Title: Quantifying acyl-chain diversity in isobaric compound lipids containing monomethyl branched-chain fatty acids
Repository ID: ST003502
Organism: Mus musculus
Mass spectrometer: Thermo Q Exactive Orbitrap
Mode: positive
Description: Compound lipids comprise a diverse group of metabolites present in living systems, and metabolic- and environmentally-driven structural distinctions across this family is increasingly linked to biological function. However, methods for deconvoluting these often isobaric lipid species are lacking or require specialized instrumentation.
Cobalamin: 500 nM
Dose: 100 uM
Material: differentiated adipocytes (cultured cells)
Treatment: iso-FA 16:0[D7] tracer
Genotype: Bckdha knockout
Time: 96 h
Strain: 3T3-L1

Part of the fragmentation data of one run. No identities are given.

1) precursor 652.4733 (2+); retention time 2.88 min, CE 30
strong (>30%): 92.0087 101.0596 101.0959 103.0752 131.1066 133.0855 145.1218 147.1018 159.1374 191.1275 203.1636
medium (5-30%): 117.0907 129.0915 161.1179 174.8727 177.1118 189.1480 205.1421 232.2641 268.9348 270.5507 1071.2931

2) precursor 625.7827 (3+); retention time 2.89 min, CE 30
strong (>30%): 133.0856 147.1002 159.1371 177.1112 191.1272 205.1429
medium (5-30%): 131.1057 145.1212 173.1527 174.1830 179.6005 203.1627 297.5972 309.1868 347.6327 349.3638 466.9117 523.4028 523.4925 683.4247 824.7672 1066.1429

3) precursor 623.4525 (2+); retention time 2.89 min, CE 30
strong (>30%): 89.0597 103.0753 133.0858 159.1377
medium (5-30%): 87.0438 87.0803 92.0091 101.0597 101.0958 115.1119 117.0908 131.1067 145.1218 147.1016 173.1536 177.1121 189.1480 191.1266 203.1640 205.1427 675.0349 831.5088

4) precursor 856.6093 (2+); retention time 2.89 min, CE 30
strong (>30%): 131.1061 133.0852 145.1217 147.1010 159.1377 173.1531 191.1283 214.7946 340.7599 473.0982 543.0739 646.4946 652.1107 773.8405 1035.3684 1089.2904 1245.8772
medium (5-30%): 136.0543 138.4888 179.3746 181.5090 219.0352

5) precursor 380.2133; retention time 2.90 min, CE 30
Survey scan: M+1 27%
strong (>30%): 102.1275
medium (5-30%): 279.0932
weak (<5%): 60.0808 88.1118

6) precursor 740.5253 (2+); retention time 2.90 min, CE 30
strong (>30%): 103.0752 133.0858 145.1219 147.1017 159.1385
medium (5-30%): 111.1160 119.7004 129.0921 177.1122 191.1286 203.1638 220.3996 362.5273

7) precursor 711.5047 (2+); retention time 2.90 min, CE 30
strong (>30%): 101.0598 103.0751 133.0862 145.1225 147.1018 159.1386
medium (5-30%): 101.0962 114.0327 129.0915 131.1062 161.1178 177.1132 191.1276 206.0462 377.1205 791.1085

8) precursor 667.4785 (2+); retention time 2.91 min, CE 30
strong (>30%): 92.0074 101.0596 101.0958 103.0752 133.0858 145.1220 147.1015 159.1377
medium (5-30%): 132.7429 143.3772 169.4763 173.1530 177.1122 191.0271 191.1275 200.4650 203.1637 232.3513 603.0725 626.3358 716.5089 763.0035

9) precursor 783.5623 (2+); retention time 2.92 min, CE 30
strong (>30%): 133.0851 145.1217 147.1009 159.1369 191.1274 203.1637 205.1429 653.2546 831.6224 1086.3394 1204.4667
medium (5-30%): 120.9287 186.8205 197.4580 217.1790 233.1735 244.0827 269.9077 307.1295 330.0424 333.5448 354.4507

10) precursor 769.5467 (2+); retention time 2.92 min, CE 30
strong (>30%): 133.0864 145.1214 147.1018 159.1385 191.1075 191.1272 355.4609 448.1376 587.2261 615.3878 622.9174 896.9170 1069.4532 1102.4376 1153.5443
medium (5-30%): 106.7421 115.8971 117.7896 120.1745 142.6948 152.2153 330.3159

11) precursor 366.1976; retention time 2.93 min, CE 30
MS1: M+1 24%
strong (>30%): 88.1118 279.0930

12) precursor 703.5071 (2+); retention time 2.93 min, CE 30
strong (>30%): 101.0597 101.0959 103.0750 133.0858 145.1220 147.1015 159.1372 191.1275 203.1637 205.1431
medium (5-30%): 115.0752 115.1114 131.1068 161.1163 177.1122 207.0978 217.1803 392.8957 766.4396 939.1484 1230.9644 1284.8085

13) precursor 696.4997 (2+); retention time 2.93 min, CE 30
strong (>30%): 101.0596 101.0958 103.0752 133.0855 147.1009 159.1378 203.1648
medium (5-30%): 115.1113 131.1068 138.3546 145.1221 161.1171 173.1518 177.1120 191.1271 201.3352 343.2720 355.3882 523.8145 649.5776 685.4261 1371.1671

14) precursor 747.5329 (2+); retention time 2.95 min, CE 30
strong (>30%): 103.0752 133.0856 145.1220 147.1015 159.1371 177.1120
medium (5-30%): 103.1170 114.2740 115.1119 116.4004 125.6001 129.0909 143.0870 173.1537 191.1284 201.1555 205.1421 216.1023 606.8235 1473.6870

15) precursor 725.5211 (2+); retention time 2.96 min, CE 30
strong (>30%): 101.0593 101.0960 103.0752 133.0851 147.1014 159.1377 173.1539 191.1276 203.1636
medium (5-30%): 102.6359 103.0291 145.1221 195.9897 205.1419 316.2938 477.3830 543.9750 923.7799

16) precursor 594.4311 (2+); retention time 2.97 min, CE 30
strong (>30%): 89.0596 92.0107 103.0753 133.0858
medium (5-30%): 87.0438 87.0804 101.0597 101.0964 109.4568 115.1114 131.1068 145.1218 147.1015 159.1369 161.1169 165.0710 191.1284 203.1637 205.1433 310.0554 352.7654 764.5554

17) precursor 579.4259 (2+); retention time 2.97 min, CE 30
strong (>30%): 89.0596 101.0963 103.0751 133.0858 159.1385
medium (5-30%): 92.0095 99.0799 101.0598 125.2904 127.0876 129.0915 145.1225 147.1017 162.3642 205.1443 209.7821 221.4090 223.8585 242.0713 354.4102 904.9937 991.9755

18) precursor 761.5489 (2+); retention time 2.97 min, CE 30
strong (>30%): 117.0912 131.1067 133.0852 139.2488 145.1219 147.1010 159.1378 173.1536 182.2733 184.0727 185.6337 205.1407 232.5870 259.1790 266.5634 307.0200 468.3000
medium (5-30%): 129.0910

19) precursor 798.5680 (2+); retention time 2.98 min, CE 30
strong (>30%): 122.6554 131.1067 133.0852 136.5021 145.1219 147.1015 159.1369 169.8450 191.5137 201.5705 357.3689 386.0422 603.8083 776.6876 857.5953 927.5852 1402.4640
medium (5-30%): 121.6850 141.5202

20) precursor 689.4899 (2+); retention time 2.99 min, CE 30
strong (>30%): 101.0598 101.0963 103.0747 133.0853 145.1226 147.1019 159.1386 207.0992
medium (5-30%): 115.1119 129.0914 131.1066 177.1120 178.1144 191.1266 203.1641 219.1594 268.7251 298.0025 313.3983 370.4795 398.8087 619.4293

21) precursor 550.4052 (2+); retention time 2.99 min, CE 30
strong (>30%): 89.0596 103.0750 133.0859 147.1014 159.1376 393.0841
medium (5-30%): 87.0438 100.0755 101.0598 101.0959 117.0912 118.0864 131.1061 145.1219 181.0253 203.6409 337.3783 364.4864 369.1784 449.1479 566.0609 1085.2162

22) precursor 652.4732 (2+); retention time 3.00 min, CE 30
strong (>30%): 92.0130 101.0598 103.0753 133.0858 145.1227 147.1017 159.1378 205.1434
medium (5-30%): 92.0067 101.0964 108.9272 115.0788 115.1114 117.0913 117.8280 163.6979 368.5589

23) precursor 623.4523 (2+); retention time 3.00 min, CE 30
strong (>30%): 89.0596 103.0754 133.0852 147.1016 159.1371
medium (5-30%): 87.0438 91.0587 92.0082 101.0594 101.0959 115.1114 131.1061 137.7434 145.1220 167.8376 191.1273 214.9266 735.9332

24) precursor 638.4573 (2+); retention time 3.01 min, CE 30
strong (>30%): 89.0596 92.0111 103.0753 133.0853 159.1378
medium (5-30%): 101.0594 101.0959 145.1214 147.1011 174.3835 187.5244 271.3500 280.1552 295.0006 355.5759 418.3557 461.7243 473.4081 862.9520 1222.4059 1266.5259

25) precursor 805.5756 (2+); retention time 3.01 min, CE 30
strong (>30%): 133.0846 143.4658 145.1211 147.8465 157.2965 188.8331 356.0189 402.0230 430.8715 922.2498 1256.8302

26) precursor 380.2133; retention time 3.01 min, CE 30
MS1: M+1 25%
strong (>30%): 102.1275
medium (5-30%): 279.0930
weak (<5%): 60.0809 88.1119

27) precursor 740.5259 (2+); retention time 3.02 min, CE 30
strong (>30%): 103.0754 117.0919 121.8820 133.0859 147.1017 147.5588 159.1378 173.0963 177.1121 191.1075 191.1265 195.6649 354.3867 373.5301 877.9614

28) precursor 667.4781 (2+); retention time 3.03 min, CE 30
strong (>30%): 101.0964 103.0752 133.0858 145.1218 147.1016 359.3551
medium (5-30%): 115.1115 117.0904 137.2450 225.8312

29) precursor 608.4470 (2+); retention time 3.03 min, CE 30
strong (>30%): 89.0596 92.0078 101.0960 103.0753 133.0858 145.1219 159.1383 191.1275
medium (5-30%): 92.0125 101.0593 104.9921 116.7525 120.5233 123.7616 147.1008 205.1419 214.5647 263.1426 483.5958 516.3905 767.4892 1082.7773

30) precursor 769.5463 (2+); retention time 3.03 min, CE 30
strong (>30%): 133.0857 147.1019 147.4052 159.1375 174.0986 281.1496 354.6298 925.5952 1022.2820 1127.1838
